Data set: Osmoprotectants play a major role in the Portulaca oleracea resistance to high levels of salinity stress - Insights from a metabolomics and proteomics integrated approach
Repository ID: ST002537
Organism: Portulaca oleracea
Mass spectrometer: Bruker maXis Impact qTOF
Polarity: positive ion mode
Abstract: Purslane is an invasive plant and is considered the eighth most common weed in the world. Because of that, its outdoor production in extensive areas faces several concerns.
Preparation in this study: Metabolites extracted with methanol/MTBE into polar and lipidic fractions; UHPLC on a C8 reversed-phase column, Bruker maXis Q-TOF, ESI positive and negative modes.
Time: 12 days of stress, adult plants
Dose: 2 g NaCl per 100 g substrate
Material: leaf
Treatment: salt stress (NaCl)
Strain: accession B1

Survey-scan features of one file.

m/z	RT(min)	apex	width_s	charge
297.241	11.76	7.2e2	7	-
698.588	11.77	1.0e3	8	-
900.737	11.77	8.7e2	5	-
894.309	11.77	8.2e2	7	-
839.095	11.78	7.5e2	4	-
345.132	11.79	1.4e3	29	-
479.516	11.79	7.9e2	3	-
378.898	11.80	8.4e2	11	-
836.268	11.80	8.3e2	9	-
955.178	11.80	8.2e2	15	-
393.443	11.80	1.1e3	9	-
549.404	11.81	1.0e3	10	-
684.198	11.81	7.6e2	4	-
664.463	11.82	7.8e2	3	-
816.586	11.83	9.0e2	3	-
722.510	11.83	8.9e2	4	-
777.894	11.83	8.3e2	11	-
300.894	11.84	1.3e3	18	-
896.637	11.84	9.9e2	32	-
388.253	11.84	9.3e2	5	-
297.877	11.84	7.4e2	4	-
397.270	11.85	1.1e3	12	-
809.574	11.85	9.5e2	28	-
353.264	11.85	8.4e2	11	-
306.893	11.85	1.1e3	10	-
473.827	11.86	8.1e2	8	-
933.342	11.86	8.0e2	4	-
758.548	11.87	8.8e2	10	-
654.331	11.87	7.9e2	5	-
438.377	11.88	9.6e2	10	-
523.861	11.89	1.2e3	8	-
430.910	11.90	1.2e3	9	-
308.191	11.90	8.4e2	6	-
739.200	11.90	8.8e2	6	-
345.131	11.91	1.1e3	20	-
306.893	11.92	1.3e3	13	-
468.386	11.93	9.8e2	4	-
461.361	11.94	1.1e3	65	-
300.929	11.94	1.0e3	13	-
489.803	11.95	8.9e2	7	-
739.534	11.98	9.0e2	10	3
433.329	12.00	9.6e2	6	-
728.579	12.00	1.1e3	85	-
354.283	12.00	9.2e2	8	-
838.595	12.01	8.6e2	21	-
473.827	12.01	8.1e2	14	-
1041.740	12.01	7.7e2	3	-
797.577	12.02	8.2e2	3	3
297.241	12.04	8.6e2	4	-
359.314	12.04	7.6e2	6	-
397.380	12.05	9.4e2	9	-
700.839	12.05	1.1e3	18	-
874.966	12.05	9.9e2	3	-
909.524	12.07	1.3e3	17	-
855.619	12.08	9.1e2	11	-
984.203	12.08	8.2e2	11	-
424.361	12.08	8.1e2	4	-
816.922	12.09	1.2e3	29	-
778.230	12.09	8.9e2	37	-
327.075	12.09	8.4e2	11	-
681.490	12.10	9.9e2	36	-
388.253	12.10	9.8e2	15	-
788.580	12.10	9.1e2	5	-
623.029	12.10	7.2e2	6	-
369.351	12.10	7.2e2	4	-
954.682	12.10	8.0e2	6	-
368.880	12.10	7.3e2	5	-
489.803	12.11	1.3e3	5	-
531.849	12.11	8.2e2	4	-
1521.963	12.11	8.0e2	2	-
780.553	12.12	1.1e3	91	2
739.536	12.13	1.2e3	7	-
751.532	12.13	8.9e2	4	-
816.588	12.13	7.2e2	5	-
870.561	12.14	1.5e3	12	-
925.657	12.14	9.1e2	27	-
910.527	12.15	1.3e3	19	-
868.117	12.15	9.7e2	7	-
777.893	12.15	9.4e2	12	-
486.304	12.15	1.0e3	9	-
300.893	12.16	9.2e2	5	-
836.270	12.16	7.5e2	6	-
839.097	12.16	7.2e2	3	-
664.462	12.17	8.0e2	9	-
315.155	12.17	7.5e2	3	-
378.898	12.19	9.1e2	18	-
1521.961	12.19	7.2e2	4	-
897.138	12.20	9.6e2	15	-
344.226	12.20	8.2e2	12	-
855.618	12.20	7.6e2	21	-
339.343	12.21	1.0e3	16	-
549.404	12.21	9.6e2	31	-
304.895	12.22	1.4e3	37	-
749.619	12.22	9.5e2	6	-
720.188	12.22	8.9e2	4	-
926.158	12.22	8.3e2	5	-
297.242	12.23	1.0e3	5	-
955.178	12.23	8.8e2	5	-
782.642	12.23	8.0e2	2	-
874.963	12.23	7.2e2	8	3
